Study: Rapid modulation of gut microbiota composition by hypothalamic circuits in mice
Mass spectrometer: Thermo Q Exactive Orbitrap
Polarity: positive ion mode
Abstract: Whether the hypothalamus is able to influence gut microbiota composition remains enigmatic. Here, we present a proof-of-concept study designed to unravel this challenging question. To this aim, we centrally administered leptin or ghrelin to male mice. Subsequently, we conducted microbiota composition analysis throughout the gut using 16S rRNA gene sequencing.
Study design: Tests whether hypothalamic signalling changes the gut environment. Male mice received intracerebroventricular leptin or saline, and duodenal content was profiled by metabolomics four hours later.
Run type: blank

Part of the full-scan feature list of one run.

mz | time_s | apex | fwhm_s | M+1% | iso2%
65.013 | 1283 | 1.2e4 | 83 | - | -
83.080 | 1286 | 1.1e5 | 22 | - | -
136.076 | 1286 | 3.0e4 | 354 | - | -
171.063 | 1286 | 1.2e4 | 35 | - | -
378.873 | 1293 | 1.9e4 | 203 | - | -
153.064 | 1293 | 1.3e4 | 35 | - | -
174.082 | 1296 | 2.1e4 | 151 | - | -
251.956 | 1296 | 1.8e4 | 145 | - | -
300.998 | 1296 | 1.4e4 | 26 | - | -
193.143 | 1296 | 1.4e4 | 29 | - | -
168.025 | 1296 | 1.3e4 | 38 | - | -
106.032 | 1296 | 1.2e4 | 19 | - | -
131.070 | 1296 | 9.7e3 | 19 | - | -
74.099 | 1303 | 2.7e4 | 96 | - | -
202.123 | 1303 | 1.9e4 | 167 | - | -
133.079 | 1303 | 1.4e4 | 26 | - | -
253.897 | 1303 | 1.4e4 | 39 | - | -
122.060 | 1303 | 1.3e4 | 42 | - | -
94.065 | 1303 | 1.2e4 | 45 | - | -
132.987 | 1306 | 1.0e5 | 425 | - | -
134.966 | 1306 | 4.7e4 | 483 | - | -
139.915 | 1306 | 3.2e4 | 280 | - | -
140.093 | 1306 | 2.8e4 | 83 | - | -
149.997 | 1306 | 1.7e4 | 55 | - | -
161.018 | 1306 | 1.6e4 | 16 | - | -
112.062 | 1306 | 1.6e4 | 112 | - | -
64.018 | 1306 | 1.4e4 | 32 | - | -
142.026 | 1306 | 1.3e4 | 87 | - | -
301.205 | 1306 | 1.3e4 | 16 | - | -
118.123 | 1306 | 1.2e4 | 23 | - | -
102.080 | 1306 | 1.2e4 | 39 | - | -
186.930 | 1306 | 1.1e4 | 16 | - | -
94.053 | 1309 | 3.1e5 | 29 | - | -
61.029 | 1309 | 1.4e5 | 61 | - | -
82.053 | 1309 | 4.7e4 | 32 | - | -
224.892 | 1309 | 2.1e4 | 325 | - | -
311.913 | 1309 | 2.1e4 | 61 | - | -
156.948 | 1309 | 2.1e4 | 448 | - | -
198.978 | 1309 | 1.6e4 | 187 | - | -
608.385 | 1309 | 1.4e4 | 19 | - | -
127.123 | 1309 | 1.4e4 | 35 | - | -
114.128 | 1309 | 1.1e4 | 26 | - | -
102.034 | 1312 | 2.2e4 | 161 | - | -
124.059 | 1312 | 1.8e4 | 35 | - | -
124.089 | 1315 | 1.3e4 | 42 | - | -
137.107 | 1315 | 1.2e4 | 22 | - | -
283.889 | 1315 | 1.1e4 | 39 | - | -
266.877 | 1319 | 3.2e4 | 206 | - | -
94.053 | 1322 | 3.2e5 | 13 | - | -
83.040 | 1322 | 1.4e5 | 48 | - | -
293.896 | 1322 | 6.0e4 | 412 | - | -
362.899 | 1322 | 3.4e4 | 148 | - | -
100.079 | 1322 | 2.7e4 | 29 | - | -
125.986 | 1322 | 2.3e4 | 216 | - | -
268.874 | 1322 | 2.0e4 | 32 | - | -
238.027 | 1322 | 2.0e4 | 45 | - | -
169.977 | 1322 | 2.0e4 | 193 | - | -
218.981 | 1322 | 1.9e4 | 225 | - | -
216.159 | 1322 | 1.9e4 | 400 | - | -
153.033 | 1322 | 1.6e4 | 187 | - | -
133.086 | 1322 | 1.4e4 | 71 | - | -
180.067 | 1322 | 1.4e4 | 58 | - | -
100.049 | 1322 | 1.2e4 | 93 | - | -
140.071 | 1322 | 1.2e4 | 29 | - | -
157.108 | 1322 | 1.1e4 | 68 | - | -
230.915 | 1325 | 3.7e4 | 241 | - | -
81.065 | 1325 | 3.2e4 | 74 | - | -
232.912 | 1325 | 2.1e4 | 209 | - | -
168.016 | 1325 | 1.9e4 | 264 | - | -
211.952 | 1325 | 1.8e4 | 119 | - | -
328.904 | 1325 | 1.3e4 | 55 | - | -
265.889 | 1325 | 1.2e4 | 19 | - | -
134.063 | 1328 | 1.8e5 | 64 | - | -
83.081 | 1328 | 1.3e5 | 35 | - | -
136.062 | 1328 | 6.2e4 | 16 | - | -
125.939 | 1328 | 2.4e4 | 238 | - | -
150.091 | 1328 | 2.2e4 | 129 | - | -
233.971 | 1328 | 2.2e4 | 158 | - | -
170.129 | 1328 | 1.8e4 | 193 | - | -
92.002 | 1328 | 1.5e4 | 26 | - | -
179.118 | 1328 | 1.3e4 | 100 | - | -
100.102 | 1328 | 1.2e4 | 48 | - | -
277.910 | 1328 | 1.2e4 | 51 | - | -
208.918 | 1331 | 1.4e5 | 245 | - | -
103.955 | 1331 | 1.1e5 | 35 | - | -
81.043 | 1331 | 9.2e4 | 64 | - | -
181.899 | 1331 | 4.4e4 | 196 | - | -
140.093 | 1331 | 2.9e4 | 103 | - | -
217.965 | 1331 | 1.9e4 | 203 | - | -
196.126 | 1331 | 1.8e4 | 35 | - | -
158.081 | 1331 | 1.8e4 | 142 | - | -
124.097 | 1331 | 1.7e4 | 442 | - | -
122.060 | 1331 | 1.5e4 | 71 | - | -
126.103 | 1331 | 1.4e4 | 26 | - | -
240.096 | 1331 | 1.4e4 | 42 | - | -
148.961 | 1335 | 2.0e4 | 71 | - | -
165.102 | 1335 | 2.0e4 | 522 | - | -
183.897 | 1335 | 1.9e4 | 74 | - | -
154.086 | 1335 | 1.7e4 | 32 | - | -
274.866 | 1335 | 1.6e4 | 45 | - | -
521.335 | 1335 | 1.3e4 | 19 | - | -
167.081 | 1335 | 1.3e4 | 26 | - | -
226.975 | 1335 | 1.1e4 | 52 | - | -
81.051 | 1338 | 1.4e4 | 19 | - | -
131.070 | 1338 | 1.2e4 | 45 | - | -
150.128 | 1338 | 1.2e4 | 29 | - | -
201.991 | 1341 | 4.3e4 | 254 | - | -
144.988 | 1341 | 2.7e4 | 55 | - | -
345.231 | 1341 | 1.8e4 | 199 | - | -
166.123 | 1341 | 1.7e4 | 106 | - | -
189.052 | 1341 | 1.6e4 | 35 | - | -
137.107 | 1341 | 1.3e4 | 77 | - | -
301.205 | 1341 | 1.3e4 | 23 | - | -
184.108 | 1341 | 1.1e4 | 26 | - | -
82.053 | 1344 | 4.6e4 | 16 | - | -
95.063 | 1344 | 2.8e4 | 68 | - | -
89.107 | 1344 | 1.8e4 | 42 | - | -
135.067 | 1344 | 1.8e4 | 554 | - | -
312.903 | 1344 | 1.7e4 | 100 | - | -
193.143 | 1344 | 1.7e4 | 52 | - | -
259.915 | 1344 | 1.5e4 | 158 | - | -
61.029 | 1347 | 1.3e5 | 48 | - | -
136.062 | 1347 | 4.8e4 | 26 | - | -
124.039 | 1347 | 3.3e4 | 203 | - | -
167.998 | 1347 | 1.8e4 | 212 | - | -
308.861 | 1347 | 1.4e4 | 19 | - | -
167.107 | 1347 | 1.3e4 | 23 | - | -
83.081 | 1354 | 9.3e4 | 32 | - | -
225.015 | 1354 | 1.4e4 | 39 | - | -
133.097 | 1354 | 1.3e4 | 55 | - | -
200.973 | 1354 | 1.2e4 | 32 | - | -
225.881 | 1354 | 1.2e4 | 26 | - | -
74.079 | 1357 | 1.8e4 | 241 | - | -
351.854 | 1357 | 1.6e4 | 141 | - | -
87.063 | 1357 | 1.5e4 | 93 | - | -
159.124 | 1357 | 1.2e4 | 74 | - | -
94.053 | 1360 | 3.1e5 | 16 | - | -
103.955 | 1360 | 1.1e5 | 45 | - | -
199.991 | 1360 | 1.9e4 | 132 | - | -
104.037 | 1360 | 1.9e4 | 119 | - | -
131.043 | 1360 | 1.6e4 | 80 | - | -
65.013 | 1360 | 1.5e4 | 42 | - | -
190.020 | 1360 | 1.3e4 | 16 | - | -
216.006 | 1360 | 1.2e4 | 26 | - | -
208.133 | 1360 | 1.2e4 | 32 | - | -
123.941 | 1364 | 2.8e5 | 238 | - | -
134.063 | 1364 | 1.7e5 | 29 | - | -
230.175 | 1364 | 1.8e4 | 219 | - | -
111.020 | 1364 | 1.4e4 | 32 | - | -
233.913 | 1364 | 1.3e4 | 45 | - | -
138.953 | 1364 | 1.3e4 | 42 | - | -
169.126 | 1364 | 1.3e4 | 51 | - | -
167.013 | 1367 | 2.8e5 | 258 | - | -
61.040 | 1367 | 1.0e5 | 448 | - | -
208.039 | 1367 | 5.7e4 | 200 | - | -
82.053 | 1367 | 4.1e4 | 32 | - | -
95.064 | 1367 | 2.7e4 | 26 | - | -
144.988 | 1367 | 2.4e4 | 13 | - | -
186.930 | 1367 | 1.9e4 | 55 | - | -
118.123 | 1367 | 1.8e4 | 45 | - | -
209.052 | 1367 | 1.7e4 | 177 | - | -
147.977 | 1367 | 1.6e4 | 80 | - | -
241.961 | 1367 | 1.4e4 | 103 | - | -
152.118 | 1367 | 1.4e4 | 42 | - | -
208.081 | 1367 | 1.2e4 | 35 | - | -
180.159 | 1367 | 1.1e4 | 42 | - | -
125.986 | 1370 | 2.8e4 | 42 | - | -
75.103 | 1370 | 1.1e4 | 52 | - | -
149.997 | 1370 | 9.8e3 | 29 | - | -
162.112 | 1373 | 1.2e4 | 61 | - | -
181.028 | 1376 | 7.1e4 | 200 | - | -
268.980 | 1376 | 3.3e4 | 129 | - | -
81.049 | 1376 | 2.7e4 | 35 | - | -
180.102 | 1376 | 1.4e4 | 39 | - | -
328.904 | 1376 | 1.3e4 | 29 | - | -
123.941 | 1380 | 2.7e5 | 26 | - | -
225.029 | 1380 | 6.9e4 | 119 | - | -
184.933 | 1380 | 1.9e4 | 100 | - | -
222.954 | 1380 | 1.9e4 | 35 | - | -
168.113 | 1380 | 1.8e4 | 106 | - | -
180.067 | 1380 | 1.4e4 | 87 | - | -
304.175 | 1380 | 1.4e4 | 39 | - | -
112.061 | 1380 | 1.3e4 | 48 | - | -
107.070 | 1383 | 1.7e4 | 187 | - | -
311.913 | 1383 | 1.5e4 | 29 | - | -
135.079 | 1383 | 1.4e4 | 74 | - | -
150.128 | 1383 | 1.3e4 | 64 | - | -
88.051 | 1383 | 1.2e4 | 26 | - | -
172.097 | 1383 | 1.1e4 | 55 | - | -
83.058 | 1386 | 3.0e5 | 48 | - | -
105.039 | 1386 | 1.4e4 | 19 | - | -
94.065 | 1386 | 9.5e3 | 22 | - | -
89.060 | 1389 | 1.5e4 | 270 | - | -
83.040 | 1393 | 9.6e4 | 26 | - | -
168.025 | 1393 | 1.6e4 | 80 | - | -
321.884 | 1393 | 1.5e4 | 74 | - | -
132.056 | 1393 | 1.3e4 | 19 | - | -
83.058 | 1396 | 2.7e5 | 55 | - | -
136.062 | 1396 | 4.6e4 | 13 | - | -
184.003 | 1396 | 3.9e4 | 132 | - | -
